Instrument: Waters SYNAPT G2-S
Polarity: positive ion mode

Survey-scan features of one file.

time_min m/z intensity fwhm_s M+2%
8.55 483.2467 5.4e4 13 -
8.55 337.2734 4.3e4 13 -
8.55 125.0001 2.5e4 25 -
8.55 524.2729 2.4e4 18 -
8.55 548.2966 1.6e4 21 -
8.55 240.0999 1.3e4 26 -
8.55 504.3344 8.0e3 26 -
8.55 269.2267 5.2e3 18 -
8.55 203.1797 3.9e3 34 -
8.55 572.2944 3.7e3 18 -
8.55 258.1100 3.2e3 48 -
8.64 478.2912 1.5e5 13 -
8.64 482.3223 3.4e4 13 -
8.64 104.1072 2.1e4 16 -
8.70 577.3901 3.1e5 13 -
8.70 621.4157 2.6e5 18 -
8.70 572.4347 6.1e4 13 -
8.70 593.3634 4.4e4 13 -
8.70 643.2827 1.4e4 30 -
8.70 623.3151 8.5e3 21 -
8.70 710.4216 5.7e3 21 -
8.76 401.2864 5.8e5 16 -
8.76 445.3122 5.3e5 16 -
8.76 357.2606 4.5e5 13 -
8.76 489.3383 4.1e5 16 -
8.76 568.3355 3.4e5 16 -
8.76 533.3639 2.6e5 13 -
8.76 313.2344 2.2e5 16 -
8.76 508.3379 1.2e5 16 -
8.76 505.3115 6.8e4 16 -
8.76 504.3065 5.8e4 16 -
8.76 484.3828 5.2e4 16 -
8.76 363.2885 5.1e4 16 -
8.76 423.3303 4.3e4 16 -
8.76 461.2861 3.5e4 16 -
8.76 269.2083 2.6e4 16 -
8.76 440.3567 2.6e4 16 -
8.76 708.4049 1.4e4 25 -
8.76 762.4132 1.3e4 13 -
8.76 535.3691 1.2e4 16 -
8.76 614.3415 6.4e3 21 -
8.76 666.3580 6.3e3 13 -
8.76 327.2311 4.6e3 39 -
8.76 648.3475 3.1e3 30 -
8.85 303.2314 1.4e5 13 -
8.85 343.2237 2.8e4 26 -
8.85 690.3934 1.5e4 18 -
8.85 780.4257 1.4e4 18 -
8.85 724.4011 9.8e3 14 -
8.85 159.1172 6.9e3 26 -
8.85 722.4202 6.0e3 26 -
8.85 119.0859 5.8e3 26 -
8.85 782.4385 5.2e3 16 -
8.85 145.1016 3.8e3 26 -
8.85 794.4467 3.1e3 21 -
8.85 171.1168 2.8e3 26 -
8.91 496.3387 5.1e6 13 -
8.91 454.2918 6.5e5 18 -
8.91 518.3201 6.1e5 18 -
8.91 313.2733 1.5e5 18 -
8.91 478.3279 1.4e5 18 -
8.91 459.2471 6.4e4 13 -
8.91 104.1072 4.7e4 23 -
8.91 766.4432 5.9e3 21 -
8.91 706.3881 5.3e3 26 -
8.91 764.4312 4.4e3 39 -
8.91 738.4173 4.0e3 26 -
8.99 530.3196 5.5e4 25 -
8.99 610.3331 1.0e4 18 -
8.99 680.4116 5.3e3 14 -
8.99 778.4115 3.7e3 30 -
8.99 720.4030 3.2e3 26 -
8.99 776.4314 2.5e3 39 -
9.05 522.3542 4.4e6 18 4
9.05 480.3075 8.7e5 18 -
9.05 544.3358 4.7e5 18 -
9.05 636.3851 2.5e5 13 -
9.05 339.2893 1.2e5 18 -
9.05 594.3387 4.2e4 18 -
9.05 658.3667 3.4e4 13 -
9.05 505.3468 2.6e4 26 -
9.05 610.3683 1.4e4 21 -
9.05 562.3097 7.5e3 14 -
9.05 632.3532 6.2e3 21 -
9.05 301.2155 5.9e3 43 -
9.05 651.4048 4.6e3 30 -
9.05 706.4271 3.9e3 16 -
9.14 285.2213 5.0e4 16 -
9.14 666.3955 2.5e4 13 -
9.14 652.3799 1.8e4 21 -
9.14 606.3370 1.3e4 26 -
9.14 688.3771 7.6e3 21 -
9.14 748.4366 6.3e3 30 -
9.14 121.1016 6.0e3 39 -
9.14 820.4589 6.0e3 55 -
9.14 580.3229 5.2e3 25 -
9.14 678.3950 4.9e3 35 -
9.14 802.4467 2.7e3 30 -
9.14 728.4078 2.5e3 56 -
9.20 580.3599 6.6e5 13 -
9.20 676.4168 3.4e5 18 -
9.20 538.3128 1.9e5 13 -
9.20 602.3417 1.5e5 13 -
9.20 698.3987 1.1e5 13 -
9.20 397.2945 6.4e4 13 -
9.20 634.3695 4.1e4 18 -
9.20 662.4011 1.9e4 18 -
9.20 700.4110 1.7e4 26 -
9.20 704.4111 1.4e4 18 -
9.20 692.4106 1.2e4 30 -
9.20 726.3940 5.9e3 21 -
9.20 656.3488 5.8e3 34 -
9.20 650.3641 5.4e3 21 -
9.20 684.3827 5.4e3 37 -
9.20 621.3574 5.0e3 21 -
9.26 510.3547 6.2e5 13 -
9.26 594.3755 3.6e5 13 -
9.26 606.3754 1.4e5 13 23
9.26 616.3575 8.2e4 13 -
9.26 552.3287 5.7e4 21 -
9.26 564.3281 4.0e4 16 -
9.26 628.3574 3.1e4 13 -
9.26 718.4272 2.8e4 16 -
9.26 639.4060 1.2e4 13 -
9.26 630.3715 9.3e3 21 -
9.26 566.3427 9.3e3 21 -
9.26 734.4554 4.8e3 18 -
9.26 762.4527 4.4e3 51 -
9.26 730.3914 4.2e3 25 -
9.26 645.3316 3.3e3 51 -
9.26 784.4334 3.1e3 30 -
9.35 620.3905 1.3e5 14 -
9.35 463.3023 9.5e4 21 -
9.35 507.3282 5.7e4 21 -
9.35 642.3725 5.6e4 14 -
9.35 624.3852 3.0e4 16 -
9.35 536.3699 2.8e4 18 -
9.35 632.3904 2.4e4 14 -
9.35 638.3968 1.8e4 53 -
9.35 654.3726 1.8e4 14 -
9.35 622.3696 1.6e4 43 -
9.35 666.4305 1.5e4 21 -
9.35 712.4122 1.3e4 14 -
9.35 660.3836 1.1e4 18 -
9.35 646.3673 1.1e4 21 -
9.35 688.4147 9.7e3 18 -
9.35 674.4010 9.7e3 34 -
9.35 672.3841 8.7e3 30 -
9.35 730.4260 6.5e3 26 -
9.35 736.4407 5.2e3 47 -
9.35 790.4500 4.1e3 16 -
9.35 630.6163 4.0e3 46 -
9.35 788.4679 3.9e3 42 -
9.35 694.3908 3.2e3 43 -
9.35 846.5048 3.1e3 21 -
9.35 782.4560 3.0e3 37 -
9.35 429.3175 2.9e3 37 -
9.41 782.5680 8.2e5 47 -
9.41 786.5989 9.0e4 47 16
9.41 809.5858 8.4e4 56 10
9.41 764.5208 6.9e4 42 29
9.41 813.6827 5.4e4 47 25
9.41 768.5513 3.9e4 51 25
9.41 761.5866 2.8e4 51 7
9.41 790.5355 2.7e4 47 -
9.41 792.5506 2.6e4 51 24
9.41 787.6663 1.7e4 47 -
9.41 716.5207 1.5e4 51 18
9.41 744.4423 1.4e4 18 -
9.41 604.3551 1.2e4 34 -
9.41 623.5016 1.1e4 46 22
9.41 734.5660 9.4e3 68 -
9.41 766.4233 9.3e3 14 -
9.41 744.5509 8.5e3 56 -
9.41 702.3940 8.5e3 38 -
9.41 634.4045 7.8e3 25 -
9.41 740.5198 7.4e3 68 -
9.41 742.5369 7.2e3 47 -
9.41 627.5328 6.1e3 47 -
9.41 770.4598 4.8e3 26 -
9.41 773.6510 4.4e3 64 -
9.41 738.5031 4.4e3 42 -
9.41 651.5316 4.2e3 37 -
9.41 670.6092 4.2e3 60 -
9.41 799.6661 3.9e3 43 -
9.41 822.4707 3.5e3 39 -
9.41 649.5162 3.4e3 42 -
9.41 842.4775 3.1e3 47 -
9.41 398.3388 2.6e3 68 -
9.41 772.4361 2.5e3 48 -
9.49 646.4061 7.3e4 13 -
9.49 668.3882 4.7e4 30 -
9.49 303.2315 2.4e4 23 -
9.49 618.3741 1.9e4 30 -
9.49 297.2396 1.7e4 21 -
9.49 658.4055 1.2e4 26 -
9.49 687.4947 1.0e4 21 -
9.49 716.4457 9.1e3 18 -
9.49 724.4101 7.5e3 23 -
9.49 341.2656 7.3e3 30 -
